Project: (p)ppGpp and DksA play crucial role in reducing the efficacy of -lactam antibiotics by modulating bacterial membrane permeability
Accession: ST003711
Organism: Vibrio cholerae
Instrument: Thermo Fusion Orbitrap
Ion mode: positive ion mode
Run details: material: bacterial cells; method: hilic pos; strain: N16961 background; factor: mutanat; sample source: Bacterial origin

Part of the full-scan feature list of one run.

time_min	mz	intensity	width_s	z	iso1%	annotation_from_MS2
6.06	598.0350	2.4e5	7	1	17
6.06	684.0008	1.9e5	7	-	-
6.06	247.1289	1.9e5	7	1	13
6.06	625.1155	1.6e5	9	-	-
6.06	207.9983	1.5e5	7	-	-
6.06	719.3095	1.1e5	7	1	43
6.06	408.9814	1.1e5	5	-	-
6.06	630.0709	1.0e5	7	-	-
6.06	668.0269	9.7e4	5	-	-
6.06	393.0073	8.5e4	5	-	-
6.06	257.1244	8.3e4	9	-	-
6.09	148.0605	3.9e7	7	1	0	C5H9NO4 [M+H]+
6.09	130.0500	6.2e6	7	1	6
6.09	149.0639	1.8e6	7	1	1
6.09	84.0446	9.4e5	7	-	-
6.09	102.0551	9.1e5	7	1	5
6.09	308.0911	2.9e5	7	1	12
6.09	217.1183	2.0e5	9	1	18	C9H17N2O4+
6.09	349.0329	1.3e5	7	-	-
6.09	346.0470	1.3e5	7	-	-
6.09	187.1077	1.1e5	7	-	-
6.09	285.0848	8.7e4	7	-	-
6.09	131.0339	8.5e4	7	-	-
6.11	381.0796	5.4e6	7	1	13
6.11	175.0715	2.6e6	7	1	6
6.11	490.1767	3.7e5	7	-	-
6.11	365.1054	3.6e5	7	1	13
6.11	584.0889	3.0e5	7	1	18	Uridine diphosphate glucose, C15H24N2O17P2 [M+NH4]+
6.11	120.0656	2.5e5	9	-	-	C4H10NO3+
6.11	249.1081	2.1e5	11	1	10
6.11	287.0640	1.6e5	7	-	-
6.11	605.0182	1.3e5	5	-	-
6.11	405.0095	1.2e5	9	-	-
6.11	231.0974	9.5e4	7	-	-
6.11	243.1088	8.8e4	9	-	-
6.11	300.0593	8.6e4	5	-	-
6.14	360.1500	4.6e5	7	1	12
6.14	332.0754	1.9e5	11	1	14
6.14	808.3570	1.7e5	7	1	40
6.14	162.0761	1.5e5	7	-	-
6.14	276.1190	9.1e4	7	-	-
6.17	348.0706	2.0e6	9	1	11
6.17	235.0925	4.1e5	9	-	-
6.17	247.0938	3.5e5	18	1	11
6.17	136.0619	3.2e5	14	1	5	C5H6N5+
6.17	217.0819	2.5e5	7	-	-	C8H13N2O5+
6.17	173.0921	1.8e5	9	-	-
6.17	620.1000	1.5e5	7	-	-
6.17	273.0483	1.4e5	7	-	-
6.17	386.0262	1.3e5	12	1	12
6.20	325.0432	3.5e5	11	1	9
6.20	173.0210	2.5e5	9	-	-	C3H10O6P+
6.20	277.1030	1.5e5	7	-	-
6.20	288.2030	9.9e4	9	-	-
6.20	182.0924	8.7e4	7	-	-
6.20	217.1295	8.5e4	9	-	-
6.23	245.1133	7.2e5	9	1	10
6.23	166.0533	3.9e5	9	1	6	Methionine sulfoxide, C5H11NO3S [M+H]+
6.23	203.1027	3.8e5	7	-	-
6.23	275.1351	3.3e5	9	1	11
6.23	189.1346	2.8e5	9	-	-	C7H17N4O2+
6.23	349.0544	2.2e5	11	1	11
6.23	204.0867	1.8e5	9	1	9
6.23	150.1125	1.1e5	9	-	-
6.26	247.1289	2.0e5	7	-	-
6.26	104.0707	1.7e5	9	-	-
6.26	292.1140	1.3e5	9	-	-
6.29	147.0765	1.6e6	7	1	7	Glutamine, C5H10N2O3 [M+H]+
6.29	362.0151	1.1e5	9	-	-
6.32	364.0654	6.3e5	11	1	11
6.32	324.0592	5.6e5	9	1	10
6.32	122.0813	5.1e5	9	1	5
6.32	189.1234	3.3e5	11	1	8	C8H17N2O3+
6.32	133.0609	3.1e5	9	-	-
6.32	106.0500	1.0e5	7	-	-	C3H8NO3+
6.32	402.0212	9.6e4	9	1	9
6.35	144.9822	8.7e4	9	-	-
6.38	216.0633	4.2e6	7	1	6
6.38	176.1031	6.7e5	7	-	-	Citrulline, C6H13N3O3 [M+H]+
6.38	254.0192	6.1e5	7	1	6
6.38	261.0371	5.5e5	11	1	9
6.38	198.0527	5.5e5	7	1	5
6.38	243.0265	4.7e5	11	1	6	C6H12O8P+
6.38	278.0636	3.9e5	11	1	7	C6H17NO9P+
6.38	298.9929	3.0e5	14	1	7
6.38	225.0159	2.8e5	9	1	7	C6H10O7P+
6.38	431.1191	2.7e5	7	-	-
6.38	159.0765	2.6e5	7	-	-
6.38	476.0929	2.4e5	7	-	-
6.38	514.0488	1.5e5	7	-	-
6.38	613.1593	1.5e5	9	1	22
6.38	127.0391	1.4e5	9	-	-
6.38	238.0451	1.1e5	9	-	-
6.38	98.9843	1.1e5	20	-	-
6.38	207.0053	8.7e4	12	-	-
6.44	462.2196	4.6e5	7	1	18
6.44	156.0769	3.6e5	16	1	7	histidine, C6H9N3O2 [M+H]+
6.44	266.1057	1.4e5	9	1	11	C10H20NO5S+
6.44	500.1755	9.2e4	9	1	21
6.47	391.1824	3.1e5	9	1	16
6.47	246.1271	8.5e4	7	-	-	C10H20N3O2S+
6.50	216.1707	1.2e5	9	1	10	C10H22N3O2+
6.50	427.0953	8.9e4	9	1	15
6.53	174.8960	3.1e5	27	-	-
6.53	158.9220	8.3e4	32	-	-
6.56	310.8287	1.5e5	20	-	-
6.56	294.8548	1.1e5	21	-	-
6.59	186.1601	8.6e4	9	1	11	C9H20N3O+
6.65	106.0864	2.5e5	9	1	6
6.68	131.1180	1.7e6	9	1	7
6.68	114.0915	8.0e5	352	1	8	C6H12NO+
6.68	203.2230	1.6e5	25	1	10	Spermine, C10H26N4 [M+H]+
6.68	543.1324	1.1e5	9	1	18
6.70	522.2030	2.3e5	9	1	19
6.73	193.1434	1.1e5	278	1	12	C9H21O4+
6.73	630.1686	9.4e4	7	-	-	C19H34N7O13P2+
6.76	117.1023	9.2e4	14	1	5	C5H13N2O+
6.85	278.2690	2.2e5	204	1	16
6.85	196.8779	1.0e5	28	-	-
6.91	275.2583	1.2e6	206	1	17	C16H35O3+
6.91	261.2425	5.2e5	207	1	16	C15H33O3+
6.91	292.2846	1.8e5	144	-	-	C16H38NO3+
6.91	684.2557	1.1e5	7	-	-
6.91	135.1016	9.9e4	145	1	9
6.94	462.1466	1.1e5	71	1	33
7.00	314.7875	2.0e5	11	-	-
7.00	232.8418	1.6e5	11	-	-
7.00	212.8518	1.5e5	39	-	-
7.03	299.1983	1.4e5	12	1	18
7.03	376.7878	8.6e4	11	-	-
7.06	136.9403	1.4e7	11	1	2
7.06	234.9173	1.3e7	7	1	5
7.06	332.8943	1.0e7	7	1	7
7.06	176.8754	4.8e6	9	1	1
7.06	430.8713	2.4e6	7	1	8
7.06	290.8837	1.6e6	7	1	4
7.06	318.8786	1.3e6	7	-	-
7.06	528.8481	1.3e6	7	-	-
7.06	94.9298	1.1e6	11	-	-
7.06	372.8293	1.1e6	7	-	-
7.06	220.9016	6.6e5	7	-	-
7.06	470.8063	5.8e5	7	-	-
7.06	626.8251	5.6e5	7	-	-
7.06	530.8459	5.4e5	7	-	-
7.06	122.9246	4.8e5	9	-	-
7.06	320.8767	4.1e5	7	-	-
7.06	374.8274	3.5e5	7	-	-
7.06	666.7603	3.4e5	7	-	-
7.06	628.8046	3.3e5	7	-	-
7.06	112.8958	3.3e5	12	-	-
7.06	336.8905	3.2e5	7	-	-
7.06	330.8188	3.2e5	9	-	-
7.06	416.8555	3.0e5	7	-	-
7.06	530.8279	2.6e5	7	-	-
7.06	313.2139	2.5e5	12	1	20
7.06	274.8523	2.4e5	9	-	-
7.06	472.8043	2.3e5	7	-	-
7.06	238.9134	2.3e5	7	-	-
7.06	568.7834	2.2e5	7	-	-
7.06	308.8497	2.0e5	7	-	-
7.06	630.7838	2.0e5	7	-	-
7.06	192.9066	1.8e5	7	-	-
7.06	486.8376	1.8e5	7	-	-
7.06	334.8736	1.7e5	7	-	-
7.06	96.9278	1.7e5	9	-	-
7.06	668.7396	1.6e5	7	-	-
7.06	472.7856	1.6e5	7	-	-
7.06	222.8996	1.5e5	7	-	-
7.06	374.8087	1.4e5	9	-	-
7.06	276.8680	1.2e5	7	-	-
7.06	532.8069	1.2e5	7	-	-
7.06	114.8928	1.1e5	11	-	-
7.06	310.8473	1.0e5	7	-	-
7.06	516.8305	1.0e5	7	-	-
7.06	412.7645	8.5e4	7	-	-
7.12	218.9433	4.9e6	7	-	-
7.12	316.9204	3.0e6	7	1	6
7.12	300.9464	2.7e6	5	-	-
7.12	398.9236	9.4e5	9	-	-
7.12	414.8973	6.8e5	5	-	-
7.12	274.9097	6.6e5	7	-	-
7.12	302.9045	3.1e5	5	-	-
7.12	78.9558	2.4e5	5	-	-
7.12	512.8743	1.6e5	7	-	-
7.15	284.9725	6.7e6	5	1	6
7.15	202.9693	3.2e6	7	-	-
7.15	366.9755	3.0e6	7	1	9
7.15	242.9619	1.1e6	5	-	-
7.15	308.9336	1.1e6	5	-	-
7.15	390.9366	6.6e5	5	-	-
7.15	270.9567	6.5e5	5	-	-
7.15	120.9663	6.4e5	7	-	-
7.15	546.9556	3.1e5	7	-	-
7.15	352.9598	2.4e5	5	-	-
7.15	204.9674	2.2e5	5	-	-
7.17	448.9785	1.6e6	7	-	-
7.17	628.9584	1.4e5	7	-	-
7.17	210.9566	1.3e5	9	-	-
7.17	350.9185	1.2e5	14	-	-
7.17	164.9301	1.2e5	9	-	-
